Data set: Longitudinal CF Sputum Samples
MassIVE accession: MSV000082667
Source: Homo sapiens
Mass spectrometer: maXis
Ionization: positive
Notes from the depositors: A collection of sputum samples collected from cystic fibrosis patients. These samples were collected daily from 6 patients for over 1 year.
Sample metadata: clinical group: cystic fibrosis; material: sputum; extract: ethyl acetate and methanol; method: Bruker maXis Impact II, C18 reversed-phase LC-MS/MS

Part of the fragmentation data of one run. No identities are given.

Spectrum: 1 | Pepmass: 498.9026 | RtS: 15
| ProductMz | rel_int |
| ----- | ----- |
| 198.8603 | 20 |
| 365.1050 | 47 |
| 437.2346 | 38 |
| 497.2354 | 999 |

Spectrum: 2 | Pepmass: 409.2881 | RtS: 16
| ProductMz | rel_int |
| ----- | ----- |
| 96.9498 | 14 |
| 114.9268 | 17 |
| 349.2731 | 72 |
| 409.2873 | 999 |

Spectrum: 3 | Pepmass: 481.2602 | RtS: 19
| ProductMz | rel_int |
| ----- | ----- |
| 114.8951 | 8 |
| 185.0464 | 13 |
| 191.0797 | 7 |
| 203.0541 | 54 |
| 365.1031 | 171 |
| 366.1100 | 18 |
| 367.0934 | 11 |
| 481.2607 | 999 |

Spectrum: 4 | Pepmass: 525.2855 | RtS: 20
| ProductMz | rel_int |
| ----- | ----- |
| 112.8971 | 51 |
| 365.1047 | 157 |
| 525.2859 | 999 |

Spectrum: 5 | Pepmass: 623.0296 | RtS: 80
| ProductMz | rel_int |
| ----- | ----- |
| 158.9224 | 348 |
| 205.9907 | 317 |
| 211.9267 | 277 |
| 214.9412 | 295 |
| 299.0623 | 210 |
| 354.9376 | 277 |
| 365.0573 | 341 |
| 366.8738 | 231 |
| 393.9731 | 245 |
| 426.9997 | 259 |
| 442.3538 | 334 |
| 477.9935 | 259 |
| 538.0028 | 355 |
| 540.0043 | 992 |
| 558.0180 | 263 |
| 559.0202 | 263 |
| 604.2213 | 224 |
| 623.0356 | 999 |

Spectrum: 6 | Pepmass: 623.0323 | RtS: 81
| ProductMz | rel_int |
| ----- | ----- |
| 203.1078 | 269 |
| 247.9944 | 216 |
| 249.0704 | 420 |
| 354.9326 | 204 |
| 396.9759 | 210 |
| 402.9808 | 198 |
| 404.7682 | 213 |
| 415.9961 | 278 |
| 455.9918 | 430 |
| 477.9924 | 504 |
| 540.0006 | 999 |
| 548.7073 | 260 |
| 623.0319 | 971 |

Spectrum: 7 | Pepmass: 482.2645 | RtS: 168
| ProductMz | rel_int |
| ----- | ----- |
| 120.0813 | 360 |
| 143.0423 | 215 |
| 191.0810 | 199 |
| 193.0977 | 228 |
| 195.1163 | 292 |
| 269.1418 | 260 |
| 269.8694 | 276 |
| 292.0738 | 218 |
| 302.9780 | 225 |
| 331.8991 | 183 |
| 339.1940 | 225 |
| 408.7824 | 225 |
| 482.2607 | 999 |

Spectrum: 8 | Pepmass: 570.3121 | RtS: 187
| ProductMz | rel_int |
| ----- | ----- |
| 113.0774 | 222 |
| 171.1031 | 184 |
| 202.1211 | 167 |
| 215.0987 | 133 |
| 215.1441 | 156 |
| 227.1068 | 177 |
| 244.1485 | 156 |
| 246.9483 | 150 |
| 248.1489 | 131 |
| 261.1160 | 135 |
| 271.1394 | 135 |
| 280.0630 | 142 |
| 313.1583 | 169 |
| 343.2076 | 211 |
| 345.0857 | 133 |
| 347.1121 | 203 |
| 351.1943 | 167 |
| 361.1909 | 220 |
| 362.1063 | 173 |
| 369.6895 | 173 |
| 379.0835 | 146 |
| 387.6890 | 194 |
| 407.4778 | 150 |
| 426.7801 | 150 |
| 434.4020 | 188 |
| 438.1899 | 139 |
| 439.1822 | 173 |
| 439.8587 | 137 |
| 442.2519 | 218 |
| 454.9428 | 142 |
| 508.9269 | 203 |
| 543.9056 | 163 |
| 548.3010 | 175 |
| 552.7416 | 131 |
| 567.8128 | 163 |
| 570.3176 | 999 |

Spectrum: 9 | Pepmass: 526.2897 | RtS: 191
| ProductMz | rel_int |
| ----- | ----- |
| 97.0766 | 42 |
| 138.0568 | 46 |
| 173.1259 | 41 |
| 206.0787 | 27 |
| 210.1265 | 46 |
| 217.0808 | 40 |
| 219.0641 | 45 |
| 228.0926 | 46 |
| 251.1062 | 34 |
| 266.1554 | 34 |
| 279.0909 | 34 |
| 282.0774 | 42 |
| 296.1252 | 53 |
| 299.1659 | 38 |
| 304.1234 | 36 |
| 328.0661 | 27 |
| 337.0975 | 29 |
| 346.1384 | 32 |
| 349.1742 | 30 |
| 351.9419 | 30 |
| 352.2103 | 31 |
| 362.0318 | 52 |
| 377.6826 | 36 |
| 381.1746 | 58 |
| 400.7103 | 35 |
| 403.6726 | 34 |
| 404.1199 | 39 |
| 417.6978 | 35 |
| 434.2004 | 43 |
| 437.0827 | 31 |
| 440.7834 | 34 |
| 510.2234 | 29 |
| 516.1896 | 28 |
| 520.2979 | 48 |
| 521.7547 | 31 |
| 526.2904 | 999 |

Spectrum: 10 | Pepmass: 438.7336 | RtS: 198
| ProductMz | rel_int |
| ----- | ----- |
| 84.0474 | 905 |
| 110.0726 | 999 |
| 113.0707 | 563 |
| 129.1026 | 469 |
| 161.0932 | 577 |
| 170.0656 | 469 |
| 173.1134 | 536 |
| 184.0686 | 489 |
| 195.1166 | 690 |
| 201.0046 | 570 |
| 201.0779 | 557 |
| 215.2175 | 489 |
| 216.1363 | 550 |
| 220.8584 | 583 |
| 240.1378 | 563 |
| 251.0957 | 731 |
| 258.1169 | 463 |
| 258.1658 | 577 |
| 279.1328 | 711 |
| 280.1160 | 731 |
| 314.1440 | 583 |
| 316.6898 | 885 |
| 317.1690 | 550 |
| 326.0852 | 543 |
| 333.0855 | 650 |
| 342.1763 | 623 |
| 348.9919 | 530 |
| 359.0887 | 483 |
| 363.6611 | 791 |
| 364.8683 | 489 |
| 374.1808 | 623 |
| 398.1876 | 657 |
| 419.1974 | 496 |
| 427.5254 | 516 |
| 430.1905 | 476 |
| 430.2386 | 952 |

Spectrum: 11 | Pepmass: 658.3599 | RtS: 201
| ProductMz | rel_int |
| ----- | ----- |
| 113.0727 | 57 |
| 120.0902 | 56 |
| 186.0838 | 48 |
| 215.1390 | 52 |
| 279.1352 | 753 |
| 280.1352 | 177 |
| 290.1701 | 60 |
| 326.1850 | 50 |
| 330.1762 | 84 |
| 338.1960 | 55 |
| 340.1934 | 55 |
| 386.7242 | 236 |
| 387.2290 | 126 |
| 422.2451 | 110 |
| 431.2177 | 53 |
| 435.2519 | 91 |
| 435.7512 | 93 |
| 481.2021 | 82 |
| 481.2901 | 144 |
| 487.3604 | 48 |
| 489.2226 | 55 |
| 519.2964 | 157 |
| 519.8309 | 48 |
| 520.3030 | 78 |
| 524.1818 | 62 |
| 532.2901 | 60 |
| 544.2771 | 102 |
| 554.3331 | 65 |
| 568.3290 | 65 |
| 580.8911 | 47 |
| 604.6251 | 64 |
| 630.5529 | 52 |
| 641.7643 | 56 |
| 648.2490 | 62 |
| 650.7802 | 54 |
| 658.3644 | 999 |

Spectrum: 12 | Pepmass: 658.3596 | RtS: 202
| ProductMz | rel_int |
| ----- | ----- |
| 212.1120 | 63 |
| 215.1367 | 59 |
| 279.1334 | 999 |
| 280.1337 | 124 |
| 292.1011 | 67 |
| 338.1988 | 130 |
| 338.7015 | 113 |
| 372.7296 | 84 |
| 386.7265 | 339 |
| 387.2200 | 115 |
| 435.2484 | 205 |
| 435.7476 | 160 |
| 453.3116 | 103 |
| 482.2950 | 70 |
| 483.7867 | 58 |
| 485.1409 | 71 |
| 505.7996 | 103 |
| 515.7165 | 72 |
| 519.2902 | 206 |
| 519.7985 | 208 |
| 520.3013 | 86 |
| 528.5850 | 60 |
| 544.2705 | 164 |
| 545.2751 | 63 |
| 546.2467 | 61 |
| 553.8205 | 60 |
| 567.8189 | 72 |
| 578.3362 | 89 |
| 596.7288 | 74 |
| 606.8957 | 63 |
| 641.3222 | 100 |
| 643.3362 | 55 |
| 649.5682 | 54 |
| 656.3356 | 75 |
| 656.8231 | 64 |
| 658.3622 | 812 |

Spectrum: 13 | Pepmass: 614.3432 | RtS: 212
| ProductMz | rel_int |
| ----- | ----- |
| 85.0314 | 582 |
| 143.0830 | 330 |
| 143.1173 | 300 |
| 146.1067 | 339 |
| 177.0681 | 386 |
| 185.1595 | 330 |
| 187.1055 | 313 |
| 197.1285 | 426 |
| 201.0891 | 343 |
| 213.1598 | 786 |
| 214.1950 | 525 |
| 231.0580 | 439 |
| 241.1028 | 855 |
| 247.9605 | 547 |
| 251.1000 | 456 |
| 259.1025 | 999 |
| 260.1328 | 287 |
| 262.1108 | 426 |
| 288.1467 | 287 |
| 342.1211 | 334 |
| 342.2003 | 374 |
| 354.2010 | 486 |
| 385.1700 | 343 |
| 387.2172 | 374 |
| 388.1517 | 391 |
| 404.1732 | 321 |
| 407.0878 | 287 |
| 412.2283 | 378 |
| 412.2546 | 339 |
| 427.2791 | 282 |
| 504.2780 | 304 |
| 504.8286 | 439 |
| 513.2834 | 313 |
| 571.5155 | 313 |
| 605.3098 | 386 |

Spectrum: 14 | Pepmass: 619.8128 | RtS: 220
| ProductMz | rel_int |
| ----- | ----- |
| 86.0976 | 565 |
| 127.0422 | 389 |
| 129.1025 | 443 |
| 133.0611 | 434 |
| 136.0779 | 520 |
| 173.1275 | 606 |
| 187.1077 | 583 |
| 199.1026 | 407 |
| 202.1218 | 389 |
| 203.0839 | 457 |
| 213.0874 | 999 |
| 215.1395 | 506 |
| 269.0833 | 466 |
| 299.1736 | 538 |
| 315.1917 | 601 |
| 329.6821 | 660 |
| 407.2329 | 389 |
| 414.7396 | 407 |
| 431.1502 | 479 |
| 432.7605 | 597 |
| 447.2146 | 452 |
| 457.2404 | 750 |
| 462.2362 | 606 |
| 486.8004 | 407 |
| 496.5964 | 502 |
| 505.2303 | 497 |
| 521.2474 | 493 |
| 523.5807 | 466 |
| 533.9533 | 393 |
| 547.7066 | 448 |
| 578.0012 | 782 |
| 580.1858 | 389 |
| 583.2906 | 416 |
| 598.3156 | 407 |
| 606.9913 | 511 |
| 610.9775 | 434 |

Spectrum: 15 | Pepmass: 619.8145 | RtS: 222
| ProductMz | rel_int |
| ----- | ----- |
| 120.0864 | 601 |
| 129.1004 | 524 |
| 200.1485 | 622 |
| 215.1397 | 629 |
| 218.9037 | 482 |
| 230.1233 | 566 |
| 247.1411 | 664 |
| 252.1516 | 580 |
| 258.1401 | 461 |
| 262.1435 | 447 |
| 272.1522 | 447 |
| 283.1387 | 705 |
| 343.1775 | 475 |
| 360.1537 | 461 |
| 374.1722 | 713 |
| 378.1880 | 454 |
| 380.6653 | 559 |
| 384.6580 | 482 |
| 390.6721 | 852 |
| 424.9520 | 524 |
| 474.2536 | 678 |
| 491.2581 | 999 |
| 491.3664 | 601 |
| 520.6786 | 594 |
| 520.7229 | 768 |
| 530.2945 | 866 |
| 543.2189 | 601 |
| 563.2328 | 810 |
| 591.3054 | 545 |
| 603.2845 | 454 |
| 604.7800 | 517 |
| 612.1998 | 566 |
| 616.8110 | 999 |
| 617.3690 | 978 |
| 617.5042 | 713 |
| 618.2616 | 608 |

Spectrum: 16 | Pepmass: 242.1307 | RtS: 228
| ProductMz | rel_int |
| ----- | ----- |
| 92.0602 | 85 |
| 115.0563 | 914 |
| 116.0637 | 999 |
| 117.0603 | 63 |
| 125.0170 | 89 |
| 131.0732 | 55 |
| 132.0816 | 142 |
| 133.0614 | 70 |
| 133.0887 | 243 |
| 133.1322 | 59 |
| 135.0697 | 47 |
| 140.0040 | 72 |
| 140.0270 | 59 |
| 151.0322 | 103 |
| 152.0246 | 123 |
| 153.0331 | 307 |
| 153.0675 | 70 |
| 168.0559 | 425 |
| 169.0635 | 271 |
| 170.0520 | 161 |
| 171.0606 | 71 |
| 172.1162 | 52 |
| 191.0295 | 60 |
| 210.9336 | 49 |

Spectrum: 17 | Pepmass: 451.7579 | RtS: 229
| ProductMz | rel_int |
| ----- | ----- |
| 86.0977 | 220 |
| 120.0833 | 113 |
| 135.0028 | 98 |
| 173.1317 | 999 |
| 175.1186 | 92 |
| 185.1020 | 156 |
| 201.1274 | 186 |
| 202.0810 | 316 |
| 213.0485 | 98 |
| 217.0804 | 148 |
| 230.0727 | 136 |
| 234.0406 | 113 |
| 237.1404 | 92 |
| 254.1599 | 217 |
| 257.1419 | 96 |
| 270.1547 | 119 |
| 277.1180 | 127 |
| 280.1598 | 100 |
| 291.9315 | 106 |
| 301.8101 | 96 |
| 302.1703 | 142 |
| 304.1689 | 101 |
| 326.1301 | 106 |
| 343.1908 | 96 |
| 347.0788 | 104 |
| 351.7015 | 242 |
| 352.1801 | 100 |
| 373.2294 | 152 |
| 384.2057 | 128 |
| 396.4347 | 111 |
| 401.2283 | 191 |
| 418.1768 | 96 |
| 436.2651 | 95 |
| 449.2419 | 111 |
| 450.2456 | 164 |

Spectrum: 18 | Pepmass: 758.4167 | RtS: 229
| ProductMz | rel_int |
| ----- | ----- |
| 187.1082 | 999 |
| 188.1119 | 85 |
| 188.1531 | 66 |
| 288.1550 | 314 |
| 343.0757 | 57 |
| 357.1401 | 62 |
| 359.1637 | 64 |
| 401.2440 | 111 |
| 528.3427 | 57 |
| 558.2945 | 95 |
| 559.2960 | 82 |
| 588.7887 | 58 |
| 593.8356 | 65 |
| 608.8136 | 59 |
| 614.8587 | 188 |
| 615.8552 | 85 |
| 616.3364 | 132 |
| 628.6413 | 59 |
| 630.7562 | 71 |
| 643.3708 | 67 |
| 656.3589 | 155 |
| 657.3550 | 61 |
| 665.3555 | 356 |
| 665.8701 | 87 |
| 666.3571 | 100 |
| 666.8561 | 59 |
| 668.1370 | 67 |
| 716.6736 | 59 |
| 717.1258 | 61 |
| 721.3128 | 63 |
| 724.7548 | 66 |
| 739.4376 | 83 |
| 749.9113 | 105 |
| 755.5784 | 75 |
| 756.7429 | 65 |
| 758.4132 | 220 |

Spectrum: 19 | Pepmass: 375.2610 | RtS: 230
| ProductMz | rel_int |
| ----- | ----- |
| 83.0518 | 466 |
| 85.0340 | 121 |
| 87.1021 | 84 |
| 95.0884 | 58 |
| 113.0602 | 76 |
| 116.0698 | 152 |
| 116.1065 | 367 |
| 117.0755 | 68 |
| 125.1095 | 70 |
| 128.0778 | 92 |
| 140.1065 | 82 |
| 141.0906 | 72 |
| 149.0650 | 75 |
| 156.1383 | 63 |
| 158.1169 | 999 |
| 162.0535 | 57 |
| 163.0408 | 64 |
| 169.0718 | 63 |
| 185.0768 | 89 |
| 186.1508 | 163 |
| 192.9715 | 81 |
| 200.1082 | 86 |
| 209.9678 | 99 |
| 215.1406 | 79 |
| 217.1051 | 67 |
| 223.0984 | 58 |
| 252.1703 | 97 |
| 258.1076 | 69 |
| 274.1989 | 66 |
| 278.8533 | 62 |
| 296.7243 | 75 |
| 306.0819 | 58 |
| 311.1385 | 75 |
| 353.1889 | 66 |
| 357.1039 | 75 |
| 375.2651 | 143 |

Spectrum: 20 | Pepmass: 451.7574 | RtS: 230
| ProductMz | rel_int |
| ----- | ----- |
| 86.0980 | 77 |
| 87.0560 | 71 |
| 87.1000 | 83 |
| 128.1099 | 138 |
| 155.0821 | 57 |
| 157.0597 | 56 |
| 173.1288 | 999 |
| 174.1306 | 159 |
| 183.1110 | 63 |
| 185.0901 | 68 |
| 185.1072 | 107 |
| 200.1385 | 65 |
| 201.1315 | 64 |
| 202.0809 | 75 |
| 203.1057 | 63 |
| 205.1180 | 57 |
| 212.1448 | 58 |
| 237.1334 | 59 |
| 254.1618 | 208 |
| 259.1749 | 56 |
| 260.9970 | 53 |
| 279.1581 | 130 |
| 287.0836 | 60 |
| 293.1580 | 96 |
| 302.1761 | 149 |
| 319.0908 | 60 |
| 330.9818 | 55 |
| 339.7034 | 73 |
| 351.7007 | 281 |
| 360.6768 | 77 |
| 373.2313 | 113 |
| 384.1965 | 163 |
| 394.1634 | 59 |
| 401.2334 | 118 |
| 402.2429 | 119 |
| 434.2609 | 61 |

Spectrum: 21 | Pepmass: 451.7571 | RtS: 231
| ProductMz | rel_int |
| ----- | ----- |
| 86.0972 | 41 |
| 91.0612 | 41 |
| 110.0723 | 30 |
| 118.0897 | 42 |
| 128.1085 | 106 |
| 129.1127 | 30 |
| 156.0802 | 36 |
| 173.1297 | 999 |
| 174.1305 | 113 |
| 185.1028 | 67 |
| 188.1220 | 34 |
| 193.1449 | 29 |
| 201.1229 | 89 |
| 205.1273 | 42 |
| 212.1392 | 77 |
| 236.1519 | 30 |
| 237.1341 | 222 |
| 254.1657 | 207 |
| 255.1550 | 29 |
| 259.1564 | 35 |
| 275.0937 | 29 |
| 293.1598 | 131 |
| 302.1682 | 97 |
| 332.1624 | 40 |
| 351.6948 | 302 |
| 352.1996 | 48 |
| 356.0977 | 32 |
| 356.2054 | 68 |
| 357.2105 | 40 |
| 373.2328 | 148 |
| 374.2343 | 60 |
| 384.2014 | 147 |
| 401.2269 | 258 |
| 449.2389 | 61 |

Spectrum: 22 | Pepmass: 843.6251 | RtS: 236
| ProductMz | rel_int |
| ----- | ----- |
| 102.0595 | 20 |
| 110.0645 | 25 |
| 117.0758 | 17 |
| 211.1540 | 22 |
| 229.1618 | 21 |
| 292.0967 | 15 |
| 421.1851 | 13 |
| 488.4697 | 16 |
| 531.2047 | 15 |
| 546.2746 | 15 |
| 589.3067 | 13 |
| 608.4509 | 17 |
| 621.1055 | 27 |
| 630.2194 | 15 |
| 654.3728 | 15 |
| 654.6620 | 14 |
| 666.8118 | 13 |
| 682.0439 | 13 |
| 690.8221 | 21 |
| 696.3282 | 22 |
| 772.9614 | 17 |
| 786.0786 | 24 |
| 789.3855 | 15 |
| 801.4294 | 13 |
| 813.5897 | 24 |
| 819.4415 | 17 |
| 822.0021 | 15 |
| 822.9555 | 19 |
| 836.0582 | 21 |
| 838.8719 | 19 |
| 839.1804 | 18 |
| 839.3738 | 22 |
| 841.4046 | 15 |
| 841.4508 | 17 |
| 841.7538 | 23 |
| 843.6292 | 999 |

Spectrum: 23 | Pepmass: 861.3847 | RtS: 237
| ProductMz | rel_int |
| ----- | ----- |
| 130.0705 | 38 |
| 283.1575 | 48 |
| 312.2216 | 37 |
| 318.1899 | 41 |
| 365.1225 | 41 |
| 412.2691 | 37 |
| 472.7917 | 40 |
| 546.0354 | 48 |
| 568.0534 | 33 |
| 610.8749 | 32 |
| 667.3129 | 54 |
| 674.1135 | 39 |
| 680.3174 | 34 |
| 706.6299 | 40 |
| 706.7712 | 38 |
| 711.5532 | 35 |
| 712.8605 | 33 |
| 716.7843 | 32 |
| 719.8399 | 39 |
| 722.3907 | 47 |
| 741.9127 | 42 |
| 747.6640 | 51 |
| 782.4335 | 35 |
| 785.6151 | 43 |
| 808.8797 | 30 |
| 814.8287 | 31 |
| 832.6230 | 44 |
| 839.0714 | 54 |
| 841.8996 | 32 |
| 843.8900 | 43 |
| 852.8649 | 41 |
| 853.6254 | 80 |
| 854.1449 | 37 |
| 857.6382 | 49 |
| 859.3016 | 46 |
| 861.3916 | 999 |

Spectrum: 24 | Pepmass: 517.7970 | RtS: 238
| ProductMz | rel_int |
| ----- | ----- |
| 84.0834 | 221 |
| 86.0994 | 137 |
| 90.0561 | 237 |
| 102.0564 | 221 |
| 120.0803 | 314 |
| 129.1007 | 205 |
| 173.1302 | 687 |
| 174.1310 | 136 |
| 177.1023 | 246 |
| 185.1291 | 192 |
| 201.0886 | 999 |
| 201.1252 | 726 |
| 202.1273 | 97 |
| 203.0975 | 107 |
| 205.0997 | 225 |
| 228.1711 | 103 |
| 242.1464 | 135 |
| 277.1166 | 272 |
| 299.2115 | 113 |
| 334.1320 | 170 |
| 341.2176 | 154 |
| 346.1737 | 121 |
| 361.2173 | 96 |
| 370.2450 | 225 |
| 389.2174 | 174 |
| 390.2177 | 109 |
| 398.2495 | 84 |
| 408.7533 | 102 |
| 428.2883 | 115 |
| 430.4648 | 84 |
| 440.9330 | 91 |
| 447.2216 | 103 |
| 460.2676 | 92 |
| 469.3041 | 94 |
| 499.3259 | 292 |
| 500.2867 | 144 |

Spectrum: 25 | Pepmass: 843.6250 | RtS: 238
| ProductMz | rel_int |
| ----- | ----- |
| 217.1126 | 30 |
| 229.1954 | 38 |
| 261.1219 | 25 |
| 350.1559 | 26 |
| 358.2124 | 25 |
| 381.2303 | 26 |
| 427.2629 | 29 |
| 483.7801 | 26 |
| 627.7910 | 25 |
| 685.8588 | 25 |
| 688.8776 | 24 |
| 695.0278 | 28 |
| 702.5268 | 32 |
| 712.5194 | 25 |
| 713.0294 | 24 |
| 744.6991 | 31 |
| 749.0754 | 25 |
| 785.7364 | 27 |
| 795.9048 | 27 |
| 797.1722 | 24 |
| 802.4118 | 30 |
| 803.8675 | 28 |
| 805.0021 | 34 |
| 821.6071 | 27 |
| 822.8608 | 34 |
| 822.9339 | 30 |
| 832.9431 | 26 |
| 833.7842 | 26 |
| 835.2001 | 31 |
| 838.4302 | 26 |
| 839.5020 | 26 |
| 839.6281 | 25 |
| 840.3855 | 31 |
| 841.1062 | 49 |
| 841.4486 | 61 |
| 843.6245 | 999 |

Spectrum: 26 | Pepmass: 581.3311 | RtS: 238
| ProductMz | rel_int |
| ----- | ----- |
| 132.1046 | 89 |
| 159.0746 | 135 |
| 166.0823 | 85 |
| 167.1656 | 99 |
| 212.1335 | 68 |
| 226.1182 | 135 |
| 233.1468 | 259 |
| 234.1532 | 83 |
| 243.1559 | 102 |
| 256.1638 | 74 |
| 263.1404 | 91 |
| 264.1446 | 80 |
| 328.2307 | 86 |
| 342.2183 | 78 |
| 376.1973 | 70 |
| 382.2552 | 81 |
| 384.7041 | 82 |
| 386.1748 | 100 |
| 386.2271 | 76 |
| 387.1656 | 123 |
| 406.7326 | 75 |
| 429.2365 | 72 |
| 469.2598 | 76 |
| 469.4987 | 72 |
| 492.6974 | 76 |
| 499.7823 | 79 |
| 507.2563 | 93 |
| 526.6219 | 72 |
| 526.8050 | 76 |
| 531.9439 | 89 |
| 533.7579 | 87 |
| 539.2607 | 75 |
| 549.8665 | 72 |
| 556.7877 | 119 |
| 576.3491 | 88 |
| 581.3347 | 999 |

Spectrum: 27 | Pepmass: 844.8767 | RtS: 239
| ProductMz | rel_int |
| ----- | ----- |
| 153.0634 | 100 |
| 157.0543 | 64 |
| 387.2217 | 79 |
| 422.7549 | 66 |
| 515.3018 | 60 |
| 555.7441 | 89 |
| 592.0331 | 88 |
| 601.3016 | 80 |
| 604.3168 | 62 |
| 612.8223 | 85 |
| 646.4288 | 102 |
| 662.8724 | 100 |
| 664.8620 | 64 |
| 675.3640 | 62 |
| 689.2970 | 107 |
| 733.8602 | 59 |
| 742.8711 | 63 |
| 751.9894 | 87 |
| 768.8906 | 84 |
| 774.4135 | 67 |
| 788.0806 | 73 |
| 788.8990 | 60 |
| 829.9568 | 76 |
| 835.8124 | 63 |
| 836.4404 | 71 |
| 836.6840 | 64 |
| 839.1085 | 83 |
| 839.3630 | 88 |
| 840.8245 | 61 |
| 841.9093 | 95 |
| 842.2746 | 63 |
| 843.0648 | 124 |
| 843.1371 | 999 |
| 844.8736 | 96 |

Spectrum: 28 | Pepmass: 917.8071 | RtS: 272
| ProductMz | rel_int |
| ----- | ----- |
| 184.0658 | 598 |
| 325.9500 | 886 |
| 377.1933 | 639 |
| 473.1636 | 999 |
| 620.3261 | 587 |
| 624.3172 | 659 |
| 643.9973 | 834 |
| 675.8336 | 721 |
| 689.9888 | 587 |
| 710.5652 | 834 |
| 735.0073 | 989 |
| 738.8890 | 711 |
| 754.7352 | 876 |
| 769.4035 | 762 |
| 775.8260 | 762 |
| 784.4254 | 669 |
| 786.3726 | 649 |
| 821.7214 | 690 |
| 821.7927 | 711 |
| 827.2584 | 639 |
| 843.5840 | 886 |
| 850.4485 | 608 |
| 861.4790 | 649 |
| 862.4573 | 803 |
| 888.3099 | 793 |
| 899.4374 | 731 |
| 912.4947 | 741 |
| 913.7244 | 741 |
| 915.4146 | 958 |

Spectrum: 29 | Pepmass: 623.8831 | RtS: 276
| ProductMz | rel_int |
| ----- | ----- |
| 132.1060 | 67 |
| 133.9735 | 49 |
| 169.1510 | 48 |
| 173.1690 | 45 |
| 187.1451 | 196 |
| 227.1726 | 50 |
| 231.1192 | 67 |
| 232.1272 | 51 |
| 241.1170 | 57 |
| 243.1449 | 56 |
| 270.1472 | 68 |
| 272.1731 | 65 |
| 283.1563 | 53 |
| 284.1797 | 64 |
| 298.1537 | 45 |
| 309.1748 | 41 |
| 313.1405 | 45 |
| 403.2145 | 50 |
| 409.1986 | 40 |
| 415.2694 | 57 |
| 452.8365 | 41 |
| 468.9071 | 51 |
| 490.5406 | 64 |
| 501.3134 | 50 |
| 509.7269 | 44 |
| 540.3244 | 46 |
| 540.9712 | 60 |
| 548.0333 | 43 |
| 548.1780 | 49 |
| 555.3244 | 49 |
| 558.6966 | 40 |
| 603.3784 | 43 |
| 607.3183 | 44 |
| 619.2272 | 45 |
| 619.6320 | 62 |
| 622.0242 | 999 |

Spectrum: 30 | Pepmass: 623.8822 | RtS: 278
| ProductMz | rel_int |
| ----- | ----- |
| 166.9836 | 47 |
| 167.0812 | 54 |
| 187.1474 | 131 |
| 189.0448 | 49 |
| 191.0441 | 52 |
| 197.1268 | 86 |
| 215.1339 | 96 |
| 215.1743 | 45 |
| 216.1474 | 47 |
| 221.1388 | 50 |
| 235.1301 | 56 |
| 252.0991 | 53 |
| 265.1192 | 72 |
| 268.1428 | 86 |
| 272.1521 | 54 |
| 313.1610 | 55 |
| 327.2018 | 57 |
| 327.2345 | 63 |
| 341.1378 | 64 |
| 365.1187 | 53 |
| 414.9627 | 57 |
| 417.9754 | 47 |
| 503.8445 | 60 |
| 508.7253 | 100 |
| 510.1181 | 71 |
| 520.9838 | 60 |
| 532.8386 | 44 |
| 553.2318 | 51 |
| 555.2141 | 46 |
| 588.0348 | 80 |
| 609.0286 | 82 |
| 620.8181 | 49 |
| 622.0270 | 999 |
| 622.2461 | 57 |
